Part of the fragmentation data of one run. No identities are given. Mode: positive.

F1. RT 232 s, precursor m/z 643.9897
95.0517[71];181.0481[100];205.0816[57];221.0790[67];226.1345[60]
269.1261[71];286.0896[57];301.1086[78];315.0688[62];363.1509[63]
393.2202[66];407.7368[59];453.1293[59];466.2033[61];501.6776[74]
517.6228[65];550.1287[76];583.1678[69];618.1989[80];636.1798[67]
641.3634[59];641.6791[59]

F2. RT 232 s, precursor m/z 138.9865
81.0364[3];84.9594[99];92.0500[5];97.0680[5];98.0655[3]
102.9692[80];109.0027[5];116.0058[4];116.9314[3];120.9806[100]
121.9844[6];124.0284[3];127.0117[4];134.0086[3];138.9902[75]

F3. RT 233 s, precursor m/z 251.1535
156.9131[17];174.9845[9];183.0241[6];193.0372[7];203.9929[11]
209.9482[16];215.9535[12];227.9834[7];233.0801[13];233.9392[21]
234.1516[14];234.9493[100];242.0969[18]

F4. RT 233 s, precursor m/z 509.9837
199.1310[16];212.1752[16];229.9206[16];253.0862[17];262.1288[18]
309.1743[15];317.2111[16];321.9282[19];352.0052[17];380.9402[15]
383.8253[15];399.7479[19];453.3651[16];453.9482[14];454.9514[21]
485.4532[16];498.4832[23];498.5449[20];499.0094[14];507.2811[21]
507.5005[100];509.9886[29]

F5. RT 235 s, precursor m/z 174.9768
138.9616[59];152.9933[100];156.9624[40];164.1896[22]

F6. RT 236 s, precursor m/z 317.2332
87.0454[3];109.9691[3];111.0797[4];117.1051[3];120.0706[2]
149.0584[3];153.0909[4];168.1324[3];198.1855[100];199.0536[3]
199.1875[9];262.1175[2];297.2770[2];299.0194[3];301.0674[3]
307.1194[2];315.1501[2]

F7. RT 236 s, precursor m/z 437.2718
163.0713[26];175.1451[26];177.0557[25];181.0590[24];221.1429[23]
247.0908[28];251.1585[26];267.1307[28];277.1369[26];295.0646[23]
298.1201[22];323.1798[32];339.8724[23];351.1539[24];361.1837[24]
378.7428[23];389.2147[26];392.1287[36];411.8670[23];419.2700[29]
434.3627[22];435.2708[100]

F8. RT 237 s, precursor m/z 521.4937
120.0215[25];180.0713[25];186.9165[25];202.9239[28];207.0956[25]
221.1346[26];233.0771[28];248.0382[34];250.8348[25];281.0798[42]
327.0280[25];360.0895[27];395.0866[27];445.1305[27];476.4735[27]
480.5253[26];498.4870[100];507.4960[60];508.0033[28];510.4527[26]
511.5045[31];519.3007[57]

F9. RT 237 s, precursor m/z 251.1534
129.0957[4];149.0953[8];193.1280[18];198.9342[18];200.9478[24]
202.1118[15];207.1039[12];216.9405[11];217.8773[9];229.9963[10]
231.0295[10];234.9509[100];239.9343[20];241.9498[23];248.9531[20]

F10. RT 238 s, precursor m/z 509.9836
147.1018[15];171.1160[16];181.0946[20];194.0884[17];216.0542[18]
229.1443[19];229.9197[16];253.0847[20];320.9041[20];322.3613[16]
346.3979[21];351.1204[15];404.9878[23];407.2466[15];413.9101[17]
432.7817[20];446.3097[15];451.2541[14];491.4708[17];498.4929[37]
507.2946[32];507.4925[100]

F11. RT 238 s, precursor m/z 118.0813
100.0266[85];100.0407[100]

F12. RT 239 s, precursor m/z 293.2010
95.0879[14];109.0631[9];145.0997[22];165.0900[6];169.0848[8]
179.1334[22];189.1297[16];212.0896[3];229.1986[28];239.0745[26]
257.1890[34];265.2238[25];266.2183[20];275.1985[100];275.8831[5]
275.9472[10];276.1941[30];276.2619[20];277.2038[26];289.9243[25]
291.1712[48]

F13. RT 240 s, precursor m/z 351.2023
115.9999[21];131.0689[30];139.1147[29];151.0709[37];153.9504[11]
157.0652[36];175.0740[21];180.0687[39];200.0547[11];240.0909[29]
248.0547[35];276.8903[22];291.1492[18];293.1732[32];293.8732[41]
306.0960[35];307.1134[33];307.1817[25];313.2083[41];331.2322[44]
333.1965[23];349.1965[100]

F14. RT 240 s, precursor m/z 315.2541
198.1879[3];202.1100[4];212.1995[100];213.2025[11];213.2334[3]
232.9357[3];234.8863[2];252.9925[3];255.9702[2];278.9780[2]
285.1398[2];299.9047[4]

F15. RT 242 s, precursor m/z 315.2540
104.0666[4];149.0549[4];150.0626[5];155.1466[9];180.1075[6]
180.9821[5];198.1770[4];211.1716[4];212.2013[100];213.2018[23]
214.2081[4];251.9070[4];272.0786[6];274.9146[3];277.1349[3]
280.1234[5];281.0828[5];287.0825[4];288.8846[5];290.1434[4]
297.1430[3];308.0148[5]

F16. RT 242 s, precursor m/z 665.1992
132.0986[69];159.1176[82];164.0432[76];196.0876[100];256.0191[76]
275.0814[64];277.1384[65];277.1668[62];282.1859[67];332.1253[62]
417.1924[65];440.1503[95];469.4707[63];480.4473[94];514.6647[69]
517.1652[69];589.8788[76];591.4886[74];625.5307[74];645.1966[63]
645.3895[87];656.1577[72]

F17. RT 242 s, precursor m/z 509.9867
89.0501[28];100.9471[30];177.1139[47];197.0427[27];247.9306[27]
267.0300[25];272.0604[28];282.1376[40];283.1701[26];284.8369[29]
299.0960[25];300.0294[34];316.0459[25];336.1878[29];424.4947[33]
468.8244[35];475.0487[36];498.4889[89];507.3023[50];507.4974[100]
507.9868[29];508.2652[28]

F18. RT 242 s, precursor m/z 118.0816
100.0194[11];101.0665[17];118.0853[100]

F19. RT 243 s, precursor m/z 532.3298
133.0859[14];189.1151[13];201.1114[10];215.1280[61];233.0468[10]
243.1570[100];291.0612[12];296.8528[12];321.2342[12];360.8121[10]
374.7988[10];392.7715[23];428.8393[13];437.2195[11];445.2269[15]
457.6640[10];459.1270[14];482.1353[16];487.2618[10];495.9276[20]
498.1700[12];512.6550[10]

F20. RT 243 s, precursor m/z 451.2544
139.0490[51];202.1107[45];207.0600[67];225.1000[34];233.0060[33]
257.0764[50];263.9317[41];266.1481[48];266.9552[44];275.1233[32]
289.1376[40];291.1571[38];310.9366[55];335.1852[100];337.0892[34]
351.2091[33];358.1168[38];393.2693[40];397.2803[47];431.2419[44]
441.1043[40];449.2475[100]

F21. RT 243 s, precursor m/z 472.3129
95.0480[45];97.0673[45];105.0346[32];167.0725[35];199.1363[42]
200.1398[33];202.0957[42];208.0405[38];215.1217[29];217.1158[43]
270.1217[49];279.2231[35];286.1200[39];291.1898[35];298.0832[33]
303.8338[44];340.9437[29];353.2303[100];354.2287[56];358.7927[35]
400.0061[30];470.2267[39]

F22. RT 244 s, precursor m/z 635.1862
178.0614[69];219.1476[57];242.1025[64];251.1299[58];269.1113[57]
288.1320[74];305.0772[56];333.8804[51];385.1047[55];406.7065[61]
408.0830[54];419.1032[51];440.1398[100];464.1839[51];555.1663[55]
556.1740[56];564.8379[53];589.9391[55];601.2538[55];612.1965[95]
612.7870[52];633.3707[78]

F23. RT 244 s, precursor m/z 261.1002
150.0983[47];214.2106[88];217.0805[59];219.0551[100];227.0577[54]
243.0977[50];243.9307[64];259.0773[71]

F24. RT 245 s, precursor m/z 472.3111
80.9455[17];125.0931[14];127.0436[19];161.0936[19];187.1152[18]
191.0809[16];199.1318[60];234.1147[18];253.1938[19];260.0965[16]
292.0426[21];322.0348[16];353.2270[100];354.2392[29];374.9964[21]
389.1942[14];400.8500[24];410.8540[23];436.8262[27];439.1115[17]
469.3000[19];470.4567[14]

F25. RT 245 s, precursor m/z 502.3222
90.0678[23];106.0715[23];186.0866[22];199.1314[100];213.1503[31]
214.1480[30];215.1349[39];219.0950[21];229.9143[22];230.1447[31]
243.1501[26];261.1133[51];285.8740[23];309.0909[27];313.1052[25]
321.1341[21];325.0770[26];357.2325[22];386.9876[29];399.8437[24]
435.8764[22];500.1785[40]

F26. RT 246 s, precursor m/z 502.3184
180.0840[30];199.1295[31];202.0899[25];211.0958[24];213.1496[39]
215.1273[100];221.1526[31];229.1387[34];261.1070[85];262.1219[31]
267.1609[27];319.1877[26];341.1355[32];381.1316[25];388.1880[26]
393.0513[29];406.9242[35];410.8783[30];414.1411[26];445.2543[24]
465.6542[42];490.8058[33]

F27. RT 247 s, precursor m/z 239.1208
105.0327[18];117.0882[12];149.1144[4];163.0749[100];164.0870[13]
184.8750[3];199.0957[5];220.9009[4];221.1337[5];223.1409[2]

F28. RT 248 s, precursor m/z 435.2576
155.0681[39];163.0805[66];191.1036[44];209.1174[49];241.0746[41]
258.1315[45];279.0906[49];290.1467[37];295.1221[51];319.1558[36]
334.8556[54];352.4295[68];359.1714[53];368.4383[84];386.9807[39]
396.9944[38];401.2333[68];404.2664[39];414.8858[41];415.1202[100]
433.2050[55];433.2501[86]

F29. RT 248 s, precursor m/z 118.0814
113.9632[100]

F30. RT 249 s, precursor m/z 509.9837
177.1065[37];225.1459[31];232.9152[32];257.0867[30];283.1644[30]
299.9371[38];305.0540[37];321.9340[38];327.1140[37];334.1870[41]
363.2449[30];407.1920[37];435.2881[50];447.8427[38];451.4812[31]
462.5314[44];498.4960[100];507.2933[40];507.3206[30];507.5010[79]
508.0008[31];508.2544[44]

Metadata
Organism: Homo sapiens
Mass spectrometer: maXis
Run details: material: facial skin swab; method: C18 reverse phase, ESI positive, maXis; extract: ethanol-water 1:1; clinical group: healthy
Dataset: Shiseido skin samples
MassIVE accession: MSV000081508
